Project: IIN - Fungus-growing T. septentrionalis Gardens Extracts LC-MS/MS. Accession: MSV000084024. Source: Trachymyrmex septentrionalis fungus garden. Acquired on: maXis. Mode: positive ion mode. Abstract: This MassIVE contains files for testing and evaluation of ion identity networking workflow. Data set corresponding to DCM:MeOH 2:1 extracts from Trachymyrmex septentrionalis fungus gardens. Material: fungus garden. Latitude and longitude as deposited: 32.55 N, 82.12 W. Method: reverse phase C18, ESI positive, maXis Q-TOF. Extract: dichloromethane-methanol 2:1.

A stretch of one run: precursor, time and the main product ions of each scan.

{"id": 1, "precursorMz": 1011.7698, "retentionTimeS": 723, "mz": [1011.775,309.272,131.008,496.311,219.213,311.300,901.760,309.169,275.121,310.307,308.953,706.503,853.567,692.638,624.486,219.111,727.482,947.742], "intensity": [100,10,9,9,9,9,9,9,8,8,8,8,8,8,8,7,7,7]}

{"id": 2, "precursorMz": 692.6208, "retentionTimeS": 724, "mz": [692.626,575.502,411.366,157.104,340.286,166.088,449.258,548.373,647.442,271.147,556.458,690.523,690.561,621.506,646.514,516.812,690.441,595.472], "intensity": [100,14,7,6,5,5,5,4,4,4,4,4,4,4,3,3,3,3]}

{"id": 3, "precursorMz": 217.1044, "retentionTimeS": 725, "mz": [217.104,160.098,158.069], "intensity": [100,7,4]}

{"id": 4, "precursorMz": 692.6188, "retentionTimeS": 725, "mz": [692.619,206.179,575.510,109.097,432.970,689.617,415.240,539.014,606.989,358.199,468.922,161.129,300.232,672.731,158.971,576.503,597.495,187.097], "intensity": [100,9,9,8,7,6,6,6,6,6,5,5,5,5,5,5,5,5]}

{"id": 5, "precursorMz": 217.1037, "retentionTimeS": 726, "mz": [217.105,161.082,200.105,134.932], "intensity": [100,10,9,4]}

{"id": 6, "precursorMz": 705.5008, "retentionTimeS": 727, "mz": [453.221,579.362,705.503,327.081,454.219,580.357,328.076,580.387,100.109,581.368,702.593,673.583,327.037,650.445,579.277,386.335,606.695,251.023], "intensity": [100,94,69,49,35,19,17,15,14,11,11,10,9,9,8,8,8,7]}

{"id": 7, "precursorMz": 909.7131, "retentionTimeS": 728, "mz": [821.628,909.723,823.639,822.623,907.704,769.593,892.720,335.219,741.480,907.519,217.105,207.114,782.602,727.497,332.977,783.631,656.484,727.465], "intensity": [100,67,56,47,40,36,36,32,31,31,30,30,28,27,26,26,25,25]}

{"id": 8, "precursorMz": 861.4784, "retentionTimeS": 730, "mz": [861.485,283.014,583.259,727.481,605.238,615.489,616.503,857.517,859.503,270.994,599.491,604.546,607.262,143.073,264.270,284.031,300.207,120.965], "intensity": [100,25,21,17,16,16,12,12,12,12,10,9,9,8,8,8,7,7]}

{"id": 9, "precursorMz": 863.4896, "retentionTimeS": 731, "mz": [861.475,863.494,727.469,605.248,583.253,283.013,791.493,246.171,615.479,203.072,637.473,470.383,584.252,608.233,585.241,601.520,226.055,399.123], "intensity": [100,73,27,24,20,19,11,10,10,10,10,9,9,9,9,9,9,8]}

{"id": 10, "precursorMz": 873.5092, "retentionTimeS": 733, "mz": [283.017,855.504,613.481,856.503,284.020,226.952,869.644,871.481,857.494,595.470,286.991,596.477,573.482,612.461,870.664,873.514,611.476,265.018], "intensity": [100,20,16,12,11,9,7,6,6,6,6,5,5,5,5,5,5,4]}

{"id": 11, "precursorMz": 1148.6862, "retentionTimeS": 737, "mz": [1146.667,1050.436,450.824,226.949,564.499,214.990,492.877,935.748,159.962,243.937,753.563,535.960,530.687,733.728,190.878,555.988,646.887,1128.792], "intensity": [100,86,80,79,72,67,61,61,59,59,57,56,55,53,51,51,51,50]}

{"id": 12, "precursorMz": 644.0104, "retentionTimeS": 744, "mz": [644.017,195.930,149.026,479.656,318.126,230.892,278.033,253.931,381.973,144.989,395.867,295.924,600.795,188.962,220.176,432.692,434.719,438.268], "intensity": [100,20,18,16,16,16,16,15,15,15,15,14,14,13,13,13,13,13]}

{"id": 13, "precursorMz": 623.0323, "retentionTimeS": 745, "mz": [623.033,540.004,477.989,558.019,475.988,455.982,393.969,331.950,415.970,351.958,413.974,541.012,269.934,391.980,353.950,352.950,395.963,371.964], "intensity": [100,90,39,25,23,23,23,14,13,12,10,9,8,7,7,6,6,6]}

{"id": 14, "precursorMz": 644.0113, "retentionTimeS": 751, "mz": [644.010,556.996,246.863,266.912,344.933,214.922,471.433,429.294,158.931,405.198,490.746,350.814,260.907,518.778,558.386,232.939,461.193,423.023], "intensity": [100,25,24,22,17,16,16,16,15,15,15,14,14,14,14,14,14,14]}

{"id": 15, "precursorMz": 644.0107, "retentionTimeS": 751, "mz": [644.003,230.892,372.796,264.870,503.233,260.032,282.880,238.914,172.859,370.209,246.861,277.917,380.352,450.778,265.863,350.966,455.774,216.956], "intensity": [100,26,18,16,16,16,16,15,15,15,15,14,13,13,13,12,12,12]}

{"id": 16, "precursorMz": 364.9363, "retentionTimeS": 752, "mz": [246.861,200.875,208.884,264.882,202.872,262.872,259.892,190.864,214.917,221.914,282.881,230.935,274.810,226.839,218.862,340.758,240.796,244.866], "intensity": [100,49,30,29,27,27,27,26,23,23,20,18,18,18,18,16,16,16]}

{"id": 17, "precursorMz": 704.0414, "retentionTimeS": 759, "mz": [644.008,645.014,436.729,530.246,622.048,214.913,300.303,362.861,523.848,530.468,197.028,187.009,203.046,232.925,395.019,621.207,282.884,640.680], "intensity": [100,30,16,15,14,13,13,12,12,11,11,11,11,11,11,11,11,10]}

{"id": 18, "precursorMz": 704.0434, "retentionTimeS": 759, "mz": [644.009,97.103,494.791,204.878,665.951,519.992,602.023,257.015,206.111,188.927,409.060,259.852,564.610,444.755,384.926,337.930,649.796,361.841], "intensity": [100,27,24,23,21,20,19,18,17,16,16,16,16,15,15,15,15,15]}

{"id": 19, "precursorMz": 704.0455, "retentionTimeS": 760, "mz": [644.010,602.020,137.155,551.713,645.004,644.196,360.820,264.871,378.858,484.169,555.797,465.695,293.038,246.867,387.723,544.752,623.030,365.814], "intensity": [100,18,14,14,13,12,12,11,11,11,11,10,9,9,8,8,8,8]}

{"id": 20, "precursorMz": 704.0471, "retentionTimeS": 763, "mz": [644.022,133.967,400.753,622.021,266.857,615.367,458.165,483.221,570.645,609.661,599.620,367.029,263.258,686.978,248.912,316.760,539.984,246.860], "intensity": [100,21,19,19,19,19,19,18,18,18,18,17,16,15,15,14,14,14]}

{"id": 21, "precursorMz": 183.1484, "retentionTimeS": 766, "mz": [97.967,113.963,116.973,98.967,118.943,140.951,116.949,97.989,142.963,131.973,136.955,124.898,97.889,96.082,100.930,152.941,133.106,135.010], "intensity": [100,43,30,27,20,15,12,11,9,9,9,8,7,7,6,6,6,6]}

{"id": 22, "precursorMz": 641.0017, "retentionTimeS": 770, "mz": [430.958,605.093,523.114,641.005,622.044,471.857,381.152,321.192,428.998,565.007,524.848,589.070,602.062,272.988,561.434,539.681,583.030,513.858], "intensity": [100,100,99,93,88,86,78,77,77,75,64,64,60,58,58,56,52,49]}

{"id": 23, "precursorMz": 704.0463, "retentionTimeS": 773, "mz": [644.005,645.009,105.031,283.059,415.964,576.922,280.066,560.899,497.130,549.999,496.783,342.743,394.033,622.017,397.974,642.583,262.834,306.956], "intensity": [100,16,13,12,12,12,9,9,9,8,8,8,8,8,7,7,7,7]}

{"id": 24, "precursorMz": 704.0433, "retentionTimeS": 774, "mz": [644.011,382.380,640.006,525.054,395.952,658.036,464.722,356.871,339.213,228.873,468.771,464.816,622.045,473.001,226.999,333.942,242.797,402.880], "intensity": [100,22,17,17,16,15,15,14,13,13,13,13,13,12,12,11,11,10]}

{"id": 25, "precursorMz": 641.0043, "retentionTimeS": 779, "mz": [328.988,601.201,314.905,441.857,602.035,503.531,551.609,385.908,545.975,602.003,557.094,470.883,446.028,600.155], "intensity": [100,87,74,69,65,53,50,48,47,43,35,33,32,31]}

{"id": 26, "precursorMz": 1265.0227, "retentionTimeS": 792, "mz": [644.013,645.011,622.028,536.850,645.070,1040.718,838.816,724.868,904.035,645.962,643.926,211.195,588.025,933.963,648.799,550.788], "intensity": [100,18,11,7,6,6,6,6,5,4,3,3,3,3,2,2]}

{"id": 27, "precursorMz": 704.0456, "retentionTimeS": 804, "mz": [644.012,642.026,602.007,677.766,466.985,475.005,645.041,500.840,540.960,644.967,648.531], "intensity": [100,19,15,14,10,10,10,8,7,7,6]}

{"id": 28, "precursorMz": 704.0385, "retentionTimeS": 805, "mz": [644.011,602.051,645.026,314.989,482.936,491.930,444.884,555.998,622.030,278.846,222.128,695.978,342.859,603.016,319.846,686.975,463.935,646.279], "intensity": [100,21,17,15,14,13,13,12,12,12,12,11,8,7,7,7,6,6]}

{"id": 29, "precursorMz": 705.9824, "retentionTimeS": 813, "mz": [644.002,645.022,622.020,705.978,333.919,582.021,581.980,702.995,157.986,517.998,644.914,490.780,599.105,540.959,519.960,619.931,407.006,214.910], "intensity": [100,24,22,21,20,19,17,14,10,10,10,10,8,8,7,7,7,7]}

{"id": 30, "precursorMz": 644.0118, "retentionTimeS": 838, "mz": [644.003,602.027,422.111,512.898,449.152,498.717,284.969,603.024,622.025,214.925,400.057], "intensity": [100,14,12,12,11,11,9,9,5,5,5]}
